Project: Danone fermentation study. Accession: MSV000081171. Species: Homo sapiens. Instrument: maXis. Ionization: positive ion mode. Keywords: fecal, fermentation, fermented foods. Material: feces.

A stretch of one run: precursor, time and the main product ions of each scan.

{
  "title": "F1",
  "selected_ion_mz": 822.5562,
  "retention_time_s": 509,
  "mass_to_charge": [822.5665, 226.9527, 786.5295, 467.3044, 820.9105, 787.0310, 256.9622, 158.9628, 612.4156, 184.8932, 787.5401, 778.6385, 90.9796, 816.0142, 820.6155, 487.3189, 525.3563, 728.5068, 140.0655, 306.2164, 404.9061, 206.1394, 206.8971, 380.7442, 253.1874, 409.7657, 519.3504, 257.1330, 214.9100, 293.2019, 389.2620, 305.8885],
  "ab": [100, 17, 11, 10, 10, 7, 7, 7, 6, 6, 6, 5, 5, 5, 5, 5, 5, 4, 4, 4, 4, 4, 4, 4, 4, 4, 4, 4, 4, 4, 4, 4]
}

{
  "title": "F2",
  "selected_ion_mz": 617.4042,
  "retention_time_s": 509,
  "mass_to_charge": [617.4084, 615.4300, 308.2906, 594.4045, 226.9509, 206.1390, 157.1243, 615.5815, 615.4691, 184.8866, 307.3196, 309.3174, 614.7477, 273.1807, 476.3311, 353.2254, 247.8259, 270.9805, 389.2517, 302.7115, 449.2647, 614.8904, 235.1483, 286.8343, 329.1895, 197.1161, 371.2356, 399.2282, 404.3719, 407.8918, 474.9141, 525.8475],
  "ab": [100, 10, 7, 7, 7, 6, 6, 6, 5, 4, 4, 4, 4, 4, 3, 3, 3, 3, 3, 3, 3, 3, 3, 3, 3, 2, 2, 2, 2, 2, 2, 2]
}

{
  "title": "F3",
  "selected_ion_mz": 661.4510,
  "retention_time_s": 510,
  "mass_to_charge": [661.4509, 184.8894, 659.4834, 524.8367, 218.9234, 158.9650, 383.3647, 252.8759, 553.3532, 320.8611, 462.0116, 189.1198, 658.3641, 335.2564, 551.3332, 640.3510, 641.4413, 157.1201, 659.5273, 264.1823, 321.8624, 190.8971, 271.1579, 200.1171, 659.7795, 160.1079, 362.8121, 493.6637, 658.9582, 128.9397, 388.8435, 640.6651, 659.5839, 226.9517, 256.9694, 346.6848],
  "ab": [100, 21, 17, 16, 11, 11, 10, 10, 9, 8, 8, 8, 8, 7, 7, 7, 7, 7, 7, 7, 7, 7, 7, 7, 7, 6, 6, 6, 6, 6, 6, 6, 6, 6, 6, 6]
}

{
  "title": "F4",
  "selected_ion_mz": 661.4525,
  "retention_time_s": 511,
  "mass_to_charge": [661.4503, 184.8917, 226.9527, 252.8766, 650.4615, 158.9629, 120.9850, 659.4680, 430.9190, 206.1310, 81.0348, 362.9236, 400.9703, 216.9205, 445.2394, 658.9809, 389.2513, 408.8599, 274.2142, 506.2317, 650.4158, 115.0741, 333.9424, 347.1626, 383.1874, 658.3633, 658.7509, 107.9702, 227.9523, 245.2258, 264.2626, 614.9606],
  "ab": [100, 7, 5, 4, 4, 4, 4, 3, 3, 3, 3, 3, 3, 3, 3, 3, 2, 2, 2, 2, 2, 2, 2, 2, 2, 2, 2, 2, 2, 2, 2, 2]
}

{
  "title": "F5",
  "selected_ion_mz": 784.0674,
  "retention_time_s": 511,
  "mass_to_charge": [784.0662, 186.1237, 175.1375, 780.5197, 117.0898, 503.3238, 184.8843, 244.1646, 782.5113, 99.0811, 226.9498, 781.5339, 331.2153, 252.8784, 776.5760, 746.4492, 574.7681, 605.1963, 624.5462, 759.0988, 775.5685, 233.1751, 302.2074, 632.3334, 780.0059, 621.4175, 737.4913],
  "ab": [100, 33, 32, 27, 27, 26, 25, 22, 22, 20, 20, 19, 19, 18, 18, 16, 15, 15, 15, 15, 15, 14, 14, 14, 14, 14, 14]
}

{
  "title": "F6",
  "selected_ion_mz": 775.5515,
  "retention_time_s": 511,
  "mass_to_charge": [117.0924, 215.1424, 186.1264, 99.0836, 273.1906, 233.1703, 81.0304, 244.1581, 200.9523, 175.1329, 157.1006, 742.5042, 745.1749, 743.0085, 429.2902, 506.3366, 771.5145, 302.1746, 505.3569, 679.4578, 754.8480, 320.2381, 381.0155, 682.7579, 679.3923, 80.9495, 229.1447, 280.1557, 310.9416, 773.5455, 405.8271, 534.3797, 698.9294, 772.4739, 191.1245, 430.9194],
  "ab": [100, 34, 29, 27, 26, 25, 22, 21, 20, 20, 20, 18, 16, 14, 13, 13, 13, 12, 12, 12, 12, 11, 11, 11, 11, 10, 10, 10, 10, 10, 10, 10, 10, 10, 10, 10]
}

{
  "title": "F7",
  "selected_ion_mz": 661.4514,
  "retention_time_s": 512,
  "mass_to_charge": [661.4525, 320.8676, 184.8873, 87.0451, 252.8845, 659.4797, 235.1583, 658.9844, 388.8524, 206.1335, 99.0809, 81.0316, 589.5242, 658.7916, 524.8267, 347.8018, 354.9011, 525.8397, 456.8269, 247.8250, 306.2745, 202.9936, 653.6701, 264.1753, 101.0591, 551.3296, 572.3990, 371.8266, 254.8876, 483.1810],
  "ab": [100, 6, 6, 5, 4, 4, 4, 4, 3, 3, 3, 3, 3, 3, 3, 2, 2, 2, 2, 2, 2, 2, 2, 2, 2, 2, 2, 2, 2, 2]
}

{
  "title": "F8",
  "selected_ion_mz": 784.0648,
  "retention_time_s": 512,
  "mass_to_charge": [784.0653, 233.1767, 175.1309, 117.0913, 388.8475, 226.9543, 781.5540, 563.3779, 564.3857, 603.4114, 87.0443, 776.6082, 176.1394, 234.1703, 505.3210, 776.0399, 716.7773, 503.3242, 580.8694, 735.4879, 420.8837, 273.6958, 737.5028, 87.0762, 118.9745, 665.9041, 778.5498],
  "ab": [100, 37, 37, 31, 29, 26, 25, 23, 19, 18, 17, 17, 17, 17, 16, 15, 14, 14, 14, 14, 14, 13, 13, 13, 13, 13, 13]
}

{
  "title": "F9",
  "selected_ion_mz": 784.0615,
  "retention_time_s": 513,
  "mass_to_charge": [784.0641, 226.9518, 117.0947, 365.1455, 563.3790, 186.1287, 302.2069, 447.2935, 313.1960, 157.1082, 175.1325, 775.5308, 157.1292, 184.8869, 317.6743, 273.1674, 562.3625, 782.5455, 776.0758, 233.1747, 458.8544, 505.3441, 615.6227, 651.0090],
  "ab": [100, 63, 45, 34, 34, 33, 33, 28, 27, 25, 25, 23, 21, 20, 20, 20, 19, 19, 19, 18, 17, 17, 17, 17]
}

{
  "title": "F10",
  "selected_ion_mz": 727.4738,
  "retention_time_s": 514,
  "mass_to_charge": [727.4731, 724.9958, 725.5016, 87.0449, 200.1210, 704.4627, 365.1456, 724.8210, 229.1398, 704.9781, 158.9612, 226.9509, 108.0860, 175.1352, 214.1433, 337.1012, 81.0319, 591.4979, 252.8674, 258.1695, 705.4605, 320.8830, 647.3744, 725.3743, 685.4492, 724.2493, 506.3378, 215.1531, 352.8723, 485.3457, 284.1620, 343.2088],
  "ab": [100, 11, 9, 5, 2, 2, 2, 2, 1, 1, 1, 1, 1, 1, 1, 1, 1, 1, 1, 1, 1, 1, 1, 1, 1, 1, 1, 1, 1, 1, 1, 1]
}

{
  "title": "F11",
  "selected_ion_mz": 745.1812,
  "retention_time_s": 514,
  "mass_to_charge": [745.1816, 743.0001, 741.4779, 741.9882, 743.5344, 743.1964, 742.4991, 226.9501, 737.5079, 99.0803, 409.7730, 267.1810, 389.2539, 351.2173, 496.3295, 380.2509, 117.0886, 582.9927, 582.9053, 430.9154, 467.8080, 679.4702, 447.2939, 739.0394, 379.1068, 445.2710, 592.6561],
  "ab": [100, 12, 12, 12, 11, 9, 7, 5, 5, 5, 4, 4, 3, 3, 3, 3, 3, 3, 2, 2, 2, 2, 2, 2, 2, 2, 2]
}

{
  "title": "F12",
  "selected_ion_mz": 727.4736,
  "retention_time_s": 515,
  "mass_to_charge": [727.4734, 724.9980, 725.4949, 87.0439, 704.9723, 704.4681, 117.0921, 226.9483, 229.1447, 200.1219, 287.1867, 417.2517, 216.9234, 313.2049, 203.1293, 388.8431, 725.5819, 320.8650, 721.8323, 725.1409, 99.0780, 542.4978, 524.8232, 724.6080, 184.8866, 705.9742, 725.6668, 337.1020, 545.3684, 145.0836, 175.1269],
  "ab": [100, 13, 10, 5, 2, 2, 2, 1, 1, 1, 1, 1, 1, 1, 1, 1, 1, 1, 1, 1, 1, 1, 1, 1, 1, 1, 1, 1, 1, 1, 1]
}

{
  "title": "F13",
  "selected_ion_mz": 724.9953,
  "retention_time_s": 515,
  "mass_to_charge": [724.9963, 87.0448, 704.9695, 226.9495, 252.8765, 704.4710, 184.8850, 337.1136, 705.4701, 320.8664, 357.2007, 721.5131, 229.1452, 385.2603, 226.1189, 200.1147, 722.4988, 203.1294, 233.1711, 286.8413, 685.4370, 723.4784, 571.4042, 485.2916, 718.6108, 457.2749, 697.8512, 688.7142, 108.0896, 224.1661, 574.9949, 632.4256],
  "ab": [100, 61, 35, 30, 27, 25, 21, 16, 16, 16, 14, 13, 13, 12, 12, 11, 11, 11, 11, 10, 10, 10, 10, 9, 9, 9, 9, 9, 8, 8, 8, 8]
}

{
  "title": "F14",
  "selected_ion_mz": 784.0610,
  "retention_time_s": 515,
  "mass_to_charge": [784.0659, 215.1432, 365.1324, 233.1728, 331.2066, 244.1668, 505.3249, 117.0883, 389.2531, 226.9514, 621.4147, 186.1310, 313.2053, 184.8927, 698.9643, 447.2980, 679.4624, 514.7111, 564.3813, 430.9093, 765.2064, 661.4464, 81.0317, 677.4585, 244.8525, 780.5167, 776.5414],
  "ab": [100, 52, 49, 44, 41, 38, 36, 36, 35, 34, 33, 33, 32, 29, 27, 26, 26, 26, 25, 24, 24, 24, 23, 23, 23, 23, 22]
}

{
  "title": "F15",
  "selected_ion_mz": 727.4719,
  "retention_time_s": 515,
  "mass_to_charge": [727.4723, 724.9949, 725.4941, 87.0444, 704.4678, 704.9655, 200.1216, 320.8655, 203.1297, 652.9442, 258.1591, 158.9674, 698.9545, 81.0284, 226.9536, 229.1481, 592.8062, 725.8391, 233.1727, 235.1623, 166.1267, 447.2926, 99.0835, 725.7449, 515.3203, 287.1772, 291.2174, 725.1788, 681.4647, 724.8199, 724.7536, 337.1057, 373.2138, 647.4022, 675.9391, 685.5489],
  "ab": [100, 13, 11, 5, 3, 3, 2, 1, 1, 1, 1, 1, 1, 1, 1, 1, 1, 1, 1, 1, 1, 1, 1, 1, 1, 1, 1, 1, 1, 1, 1, 1, 1, 1, 1, 1]
}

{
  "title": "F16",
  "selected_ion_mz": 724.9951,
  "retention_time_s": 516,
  "mass_to_charge": [87.0437, 725.0004, 704.9731, 704.4661, 226.9526, 184.8905, 675.4491, 204.1590, 294.8629, 341.1933, 722.5175, 320.8640, 706.2172, 204.1346, 420.8794, 721.4824, 487.3251, 484.5746, 515.3141, 563.3818, 681.4578, 705.4965, 395.2749, 705.4727, 342.1935, 723.4760, 337.1026],
  "ab": [100, 97, 59, 31, 30, 27, 23, 17, 16, 16, 16, 15, 15, 15, 14, 14, 13, 12, 12, 12, 12, 12, 12, 12, 12, 12, 11]
}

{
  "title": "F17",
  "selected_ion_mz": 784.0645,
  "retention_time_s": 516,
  "mass_to_charge": [784.0625, 226.9556, 365.1368, 505.3340, 90.9791, 389.2460, 186.1275, 737.4952, 764.5119, 158.9626, 184.8896, 679.4683, 175.1334, 390.2468, 117.0902, 565.4048, 176.1304, 273.1654, 313.2094, 331.2267, 233.1764, 775.5502, 563.3696, 99.0808, 320.2388, 252.1701, 498.8997, 621.4226, 242.8430, 514.8753, 781.4969, 780.5301, 464.8935, 763.0180],
  "ab": [100, 32, 25, 21, 21, 20, 20, 20, 20, 20, 19, 19, 18, 18, 17, 17, 17, 17, 17, 17, 16, 16, 16, 14, 14, 13, 13, 13, 12, 12, 12, 12, 12, 12]
}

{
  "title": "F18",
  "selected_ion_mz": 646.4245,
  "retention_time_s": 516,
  "mass_to_charge": [646.4300, 337.1055, 157.1221, 184.8835, 624.4276, 90.9761, 643.9476, 644.0306, 644.4594, 226.9503, 331.7250, 150.0192, 611.3979, 233.1405, 587.4004, 623.4202, 270.9601, 478.8918, 623.3146, 101.0950, 235.1587, 302.8092, 461.3230, 506.0993, 158.9565, 305.1375, 478.8459, 629.0954, 233.0800, 362.9264, 377.0806, 580.2263, 392.8447],
  "ab": [100, 39, 14, 12, 11, 9, 9, 8, 8, 7, 7, 7, 6, 6, 5, 5, 5, 5, 5, 5, 5, 5, 5, 5, 5, 5, 5, 5, 4, 4, 4, 4, 4]
}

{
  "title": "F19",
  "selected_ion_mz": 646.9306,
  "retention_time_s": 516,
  "mass_to_charge": [646.9299, 337.1039, 644.4424, 643.9529, 177.1140, 206.1461, 573.7202, 644.9602, 184.8967, 365.1332, 269.8779, 527.3389, 632.9330, 338.1134, 539.4997, 90.9626, 198.1254, 235.1601, 645.3484, 456.8423, 582.9255, 478.8684, 87.0451, 233.0723, 438.3054, 618.0742, 158.9630, 210.1125, 215.1557, 227.1329, 409.3380, 561.3646, 602.3839, 606.3901, 625.8771],
  "ab": [100, 58, 19, 16, 7, 7, 5, 4, 4, 4, 4, 4, 4, 4, 4, 4, 4, 4, 3, 3, 3, 3, 3, 3, 3, 3, 3, 3, 3, 3, 3, 3, 3, 3, 3]
}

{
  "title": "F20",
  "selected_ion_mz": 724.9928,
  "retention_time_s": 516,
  "mass_to_charge": [724.9970, 87.0428, 704.4695, 704.9669, 117.0906, 226.9497, 101.0959, 722.4968, 681.4667, 447.2900, 88.0463, 480.2686, 457.7828, 195.1441, 714.0821, 705.9775, 685.4375, 184.8892, 388.8582, 327.2067, 655.5408, 705.4587, 721.4765, 177.0130, 495.2684, 287.1763, 624.7614, 723.4727, 188.0344],
  "ab": [100, 68, 34, 32, 31, 24, 19, 19, 15, 14, 14, 14, 13, 13, 12, 12, 12, 12, 12, 11, 11, 11, 11, 11, 11, 11, 11, 11, 10]
}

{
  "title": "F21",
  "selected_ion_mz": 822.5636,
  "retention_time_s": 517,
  "mass_to_charge": [822.5687, 786.5366, 787.0455, 787.5469, 820.5787, 226.9530, 788.0466, 820.9126, 641.4390, 786.0276, 820.6636, 820.7650, 745.1768, 284.8143, 751.5452, 554.3807, 99.0779, 679.4672, 793.5325, 218.9205, 79.0573, 682.6957, 158.9617, 733.9156, 325.8879, 346.7849, 641.9392, 759.9410, 81.0268, 351.7274, 777.5449, 785.5514, 400.9528, 554.8620, 756.9683, 820.4363],
  "ab": [100, 38, 33, 20, 10, 8, 6, 6, 5, 5, 5, 4, 4, 4, 4, 4, 4, 4, 4, 3, 3, 3, 3, 3, 3, 3, 3, 3, 3, 3, 3, 3, 3, 3, 3, 3]
}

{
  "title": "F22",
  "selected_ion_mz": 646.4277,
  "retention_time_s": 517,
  "mass_to_charge": [646.4280, 337.1072, 643.9532, 644.4568, 233.1730, 184.8880, 226.9518, 235.1573, 517.2474, 337.0382, 643.6122, 371.2370, 99.0789, 157.1226, 206.1429, 305.1202, 644.6268, 295.1821, 210.8970, 530.7675, 242.8561, 590.1768, 623.9348, 625.7426, 81.0300, 158.9658, 473.7541, 585.6710, 611.3843, 550.6583, 631.0688, 551.8161],
  "ab": [100, 17, 7, 6, 3, 3, 3, 3, 2, 2, 2, 2, 2, 2, 2, 2, 2, 2, 2, 2, 2, 2, 2, 1, 1, 1, 1, 1, 1, 1, 1, 1]
}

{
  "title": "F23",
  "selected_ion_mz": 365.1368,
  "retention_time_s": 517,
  "mass_to_charge": [365.1357, 226.9507, 90.9772, 158.9641, 363.2505, 243.1018, 227.9626, 296.9978, 158.9434, 229.0071, 187.0502, 363.1921, 177.9723, 320.8794, 203.1284, 350.9774, 184.8930, 159.9671, 160.9647, 328.2079, 318.8600, 361.1941, 362.2394],
  "ab": [100, 14, 12, 7, 4, 4, 2, 2, 1, 1, 1, 1, 1, 1, 1, 1, 1, 1, 1, 1, 1, 1, 1]
}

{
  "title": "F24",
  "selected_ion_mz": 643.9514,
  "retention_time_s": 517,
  "mass_to_charge": [640.9122, 640.4117, 641.4308, 81.0309, 641.9269, 337.1012, 588.8867, 642.4132, 639.1864, 141.0784, 623.4197, 575.4363, 184.8875, 643.9449, 115.0725, 157.1224, 90.0594, 133.9850, 152.0842, 528.0004, 641.5758, 252.8675, 623.4585, 235.1654, 153.0008, 226.9678, 336.9332, 463.3643, 641.6237, 289.8541, 575.7543, 601.4215, 209.1443, 294.9373, 587.9092, 619.5256],
  "ab": [100, 61, 53, 23, 21, 19, 19, 17, 16, 16, 14, 14, 14, 13, 12, 12, 12, 12, 12, 12, 12, 11, 11, 11, 11, 11, 11, 11, 11, 10, 10, 10, 10, 10, 10, 10]
}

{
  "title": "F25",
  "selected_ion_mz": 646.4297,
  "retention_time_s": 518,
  "mass_to_charge": [646.4269, 644.4525, 643.9502, 337.1055, 216.9231, 623.9359, 235.1692, 643.5965, 644.8835, 158.9639, 624.9424, 333.2331, 226.9575, 313.2023, 643.4106, 248.8132, 324.8965, 430.9365, 233.0830, 335.3359, 642.6252, 184.8872, 328.8601, 644.6019, 587.4145, 624.4279, 226.9331, 554.3425, 201.0456, 329.2503, 365.1156, 615.5983, 611.9286, 140.0692],
  "ab": [100, 14, 9, 8, 3, 3, 3, 3, 2, 2, 2, 2, 2, 2, 2, 2, 2, 2, 2, 2, 2, 2, 2, 2, 2, 2, 1, 1, 1, 1, 1, 1, 1, 1]
}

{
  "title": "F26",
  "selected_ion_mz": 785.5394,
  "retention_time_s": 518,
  "mass_to_charge": [785.5339, 226.9512, 184.8916, 365.1334, 366.1448, 763.5044, 337.1105, 505.3329, 745.5099, 782.8649, 101.0960, 533.1426, 765.1916, 783.0416, 783.6238, 783.5526, 302.2086, 460.8725, 719.5412, 783.1879, 133.0896, 781.4956, 215.1437, 313.1968, 546.3759, 583.8889, 271.1558, 693.3294, 273.1924, 496.8317, 783.8466, 757.5216],
  "ab": [100, 19, 11, 11, 9, 8, 7, 7, 7, 7, 6, 6, 6, 6, 6, 6, 6, 5, 5, 5, 5, 5, 4, 4, 4, 4, 4, 4, 4, 4, 4, 4]
}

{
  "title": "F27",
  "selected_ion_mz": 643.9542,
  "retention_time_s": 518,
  "mass_to_charge": [640.4144, 643.9500, 640.9058, 641.9288, 623.4279, 336.9348, 640.6025, 371.2382, 226.9491, 157.1149, 641.3203, 641.4210, 594.9204, 611.4524, 642.4327, 280.8943, 641.6476, 505.8684, 295.1993, 437.8787, 200.9481, 158.9580, 90.9757, 101.0973, 215.1665, 369.2365, 440.9630, 95.0854, 335.3499, 370.2298, 373.2635, 128.9492, 132.9896, 640.0946, 641.8061, 293.7036],
  "ab": [100, 33, 32, 31, 28, 26, 24, 22, 21, 20, 20, 18, 18, 18, 17, 16, 16, 16, 14, 14, 13, 12, 12, 12, 11, 11, 11, 11, 11, 11, 11, 10, 10, 10, 10, 10]
}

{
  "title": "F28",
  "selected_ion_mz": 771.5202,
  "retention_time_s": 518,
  "mass_to_charge": [226.9526, 771.5245, 745.5117, 745.1824, 744.8406, 746.1831, 200.9537, 566.8815, 227.9568, 498.9095, 769.5689, 679.4455, 273.1907, 745.8647, 87.0416, 754.5275, 484.3582, 409.4607, 456.8581, 744.7679, 447.3050, 769.0289, 158.9635, 81.0278, 563.3610, 338.1101, 346.7860, 410.7710, 650.4550, 719.4493, 267.1740, 362.9207, 408.3837, 768.4446, 214.1266, 683.4320],
  "ab": [100, 56, 48, 44, 19, 18, 17, 17, 16, 15, 14, 13, 13, 13, 12, 12, 11, 11, 11, 11, 11, 11, 10, 10, 10, 10, 9, 9, 9, 9, 9, 9, 9, 9, 8, 8]
}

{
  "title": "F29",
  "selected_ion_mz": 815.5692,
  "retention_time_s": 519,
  "mass_to_charge": [815.5601, 787.0438, 226.9546, 786.5500, 813.0769, 184.8869, 641.4436, 786.0375, 787.5412, 215.1503, 247.8258, 813.5811, 233.1821, 505.3446, 446.2762, 466.8191, 590.3955, 612.4209, 437.2865, 496.3239, 220.1670, 267.1723, 554.3868, 467.3140, 499.2962, 233.1508, 323.9026, 573.1593, 764.0722, 351.2198, 467.8062, 516.3575, 524.8615, 87.0451, 364.2473, 472.9895],
  "ab": [100, 12, 9, 8, 7, 7, 6, 6, 6, 4, 4, 4, 4, 4, 4, 4, 4, 4, 4, 4, 4, 4, 4, 4, 4, 4, 4, 4, 4, 3, 3, 3, 3, 3, 3, 3]
}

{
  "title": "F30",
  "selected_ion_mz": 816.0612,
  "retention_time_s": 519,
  "mass_to_charge": [816.0634, 786.5392, 226.9506, 813.5815, 184.8888, 814.0920, 813.0952, 814.5306, 679.4569, 554.8811, 467.3102, 505.3460, 812.5717, 438.2849, 641.9460, 409.2698, 496.3324, 583.3994, 583.8944, 467.8117, 158.9616, 233.1747, 284.8072, 401.4489, 460.6545, 215.1495, 117.0981, 273.1931, 313.1976, 496.8297, 350.9072, 777.5389, 342.2128, 525.3586, 218.9161, 286.8580],
  "ab": [100, 19, 17, 12, 11, 9, 9, 8, 6, 6, 6, 6, 6, 5, 5, 5, 5, 5, 5, 5, 5, 5, 5, 4, 4, 4, 4, 4, 4, 4, 4, 4, 4, 4, 4, 4]
}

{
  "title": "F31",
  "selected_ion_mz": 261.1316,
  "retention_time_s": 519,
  "mass_to_charge": [261.1311, 90.9773, 149.0545, 189.1371, 158.9581, 191.1090, 220.1410],
  "ab": [100, 4, 4, 4, 4, 3, 3]
}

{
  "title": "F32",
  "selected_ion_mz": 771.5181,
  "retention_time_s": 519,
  "mass_to_charge": [771.5179, 745.5137, 226.9527, 745.2024, 745.8596, 745.8311, 744.8087, 184.8859, 661.4782, 215.1470, 702.8621, 768.5068, 294.9584, 288.1477, 320.8694, 464.8300, 430.9218, 81.0305, 213.1083, 749.5131, 337.1027, 769.5214, 227.2194, 158.9658, 404.8362, 768.9875, 406.3535, 500.8743, 429.1435, 768.2306, 101.0976, 613.3635, 744.2490, 744.8575, 135.1087, 748.5250],
  "ab": [100, 81, 40, 25, 23, 20, 17, 16, 15, 14, 13, 13, 13, 12, 12, 12, 11, 11, 11, 11, 11, 11, 11, 10, 10, 10, 10, 10, 9, 9, 9, 9, 9, 9, 9, 9]
}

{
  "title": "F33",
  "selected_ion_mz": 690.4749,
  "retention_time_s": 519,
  "mass_to_charge": [690.4761, 420.8874, 226.9530, 216.9196, 200.1327, 687.1494, 227.9555, 284.8119, 686.6611, 687.4500, 687.7892, 352.7969, 673.3059, 687.5167, 215.1281, 232.1362, 284.9056, 686.7996, 348.9112, 688.4570, 175.1322, 157.1211, 165.0550, 217.0848, 686.1330, 81.0318, 282.8350, 222.1167, 227.1786, 263.0695, 450.9958, 250.9530, 603.4056, 468.7088, 522.5305, 586.4077],
  "ab": [100, 22, 21, 16, 11, 11, 10, 9, 9, 8, 8, 8, 8, 8, 7, 7, 7, 7, 7, 7, 7, 6, 6, 6, 6, 6, 6, 6, 6, 6, 5, 5, 5, 5, 5, 5]
}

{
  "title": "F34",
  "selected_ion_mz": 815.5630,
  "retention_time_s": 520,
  "mass_to_charge": [815.5632, 813.0881, 813.5862, 117.0902, 496.3355, 226.9506, 785.5508, 447.2824, 158.9617, 216.9217, 438.2863, 90.9783, 119.0944, 812.5696, 107.9718, 387.2372, 676.8969, 101.0971, 206.1387, 286.8589, 229.1578, 200.9521, 414.7706, 215.0684, 338.1180, 362.2530, 175.1364, 317.2146, 351.7307, 487.8324],
  "ab": [100, 9, 8, 5, 4, 4, 4, 3, 3, 3, 3, 3, 3, 3, 2, 2, 2, 2, 2, 2, 2, 2, 2, 2, 2, 2, 2, 2, 2, 2]
}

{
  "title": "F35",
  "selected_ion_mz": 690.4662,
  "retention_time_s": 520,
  "mass_to_charge": [690.4713, 688.4888, 216.9227, 284.8122, 420.8784, 242.8553, 87.0441, 226.9573, 297.2454, 346.7831, 688.6524, 566.8785, 687.9924, 101.0980, 177.0180, 437.8188, 273.1851, 90.9770, 435.3615, 163.0002, 636.3664, 677.4236, 687.5409, 157.1153, 184.8924, 331.2455, 284.9068, 644.7991, 669.9387, 235.1608, 604.4063],
  "ab": [100, 12, 12, 11, 9, 6, 6, 6, 5, 5, 5, 5, 5, 5, 5, 5, 5, 4, 4, 4, 4, 4, 4, 4, 4, 4, 4, 4, 4, 4, 4]
}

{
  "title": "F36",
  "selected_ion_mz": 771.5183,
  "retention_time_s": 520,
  "mass_to_charge": [771.5127, 226.9511, 744.8344, 745.1887, 745.5146, 184.8866, 745.8480, 769.0213, 746.2033, 748.5195, 389.2577, 129.9851, 115.0784, 768.6539, 768.5241, 135.0027, 158.9673, 746.5143, 750.8174, 744.9995, 362.9006, 430.9100, 707.7571, 346.7784, 567.9018, 720.0019, 87.0482, 498.8898, 90.9769, 683.1576, 354.2389, 566.8818, 728.4702, 472.0992, 768.0161, 140.0699],
  "ab": [100, 56, 41, 37, 34, 21, 21, 19, 17, 15, 14, 14, 13, 13, 13, 13, 12, 12, 11, 11, 10, 10, 10, 10, 10, 10, 9, 9, 9, 9, 8, 8, 8, 8, 8, 8]
}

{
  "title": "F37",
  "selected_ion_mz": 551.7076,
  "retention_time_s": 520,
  "mass_to_charge": [551.7065, 226.9506, 296.3282, 299.3535, 523.1160, 299.3130, 549.3695, 82.9481, 519.3324, 548.2698, 296.2751, 355.1559, 200.1171, 250.9096, 264.9247, 135.1005, 141.1646, 142.9398, 132.9795, 228.9234, 469.0089, 495.2961, 507.9937, 243.9426, 376.8398, 473.2554, 483.2902, 488.4060, 492.5724, 189.0099],
  "ab": [100, 37, 33, 33, 28, 27, 27, 23, 21, 21, 20, 19, 18, 18, 18, 16, 16, 16, 15, 15, 15, 15, 15, 15, 15, 15, 15, 15, 15, 14]
}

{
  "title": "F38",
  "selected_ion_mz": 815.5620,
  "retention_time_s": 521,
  "mass_to_charge": [815.5613, 813.0819, 813.5961, 226.9511, 438.2882, 467.3096, 563.3775, 99.0810, 175.1283, 101.0977, 772.1679, 406.2417, 313.1935, 447.3115, 158.9637, 273.7011, 157.1259, 634.6111, 787.0336, 795.5489, 812.5552, 756.4982, 363.9104, 505.3449, 670.9688, 461.5517, 811.5037],
  "ab": [100, 5, 4, 3, 3, 2, 2, 2, 2, 1, 1, 1, 1, 1, 1, 1, 1, 1, 1, 1, 1, 1, 1, 1, 1, 1, 1]
}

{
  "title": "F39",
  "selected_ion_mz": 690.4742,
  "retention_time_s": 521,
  "mass_to_charge": [690.4702, 352.8915, 184.8900, 688.5070, 158.9625, 120.9869, 687.4574, 688.0139, 422.9762, 420.8818, 637.3781, 354.8835, 420.9155, 670.8525, 348.9435, 151.0165, 359.8734, 688.6794, 175.1356, 216.9285, 401.2608, 670.3812, 128.9488, 215.1241, 364.0760, 513.9328, 669.4824, 80.9522, 228.9122, 373.1683, 624.7826, 322.2184, 604.1622, 606.9619, 99.0788],
  "ab": [100, 7, 5, 5, 4, 4, 4, 4, 4, 4, 4, 4, 3, 3, 3, 3, 3, 3, 3, 3, 3, 3, 3, 3, 3, 3, 3, 3, 3, 3, 3, 3, 3, 3, 2]
}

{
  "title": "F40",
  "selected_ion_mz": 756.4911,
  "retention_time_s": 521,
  "mass_to_charge": [756.4944, 337.1052, 754.5093, 754.0190, 338.1073, 733.5031, 87.0443, 184.8833, 754.1760, 226.9456, 733.9907, 420.7808, 704.9720, 337.2442, 684.0786, 754.8483, 704.4576, 727.4669, 252.8867, 339.1090, 364.9139, 81.0293, 447.2827, 717.5036, 342.2163, 690.6113, 746.8443, 203.1220, 399.2440, 619.3990, 99.0816, 200.1236, 283.2400, 498.9207, 698.9626, 754.3313],
  "ab": [100, 33, 20, 14, 8, 7, 6, 6, 6, 5, 5, 4, 4, 4, 4, 4, 3, 3, 3, 3, 3, 3, 3, 3, 3, 3, 3, 3, 3, 3, 3, 3, 3, 3, 3, 3]
}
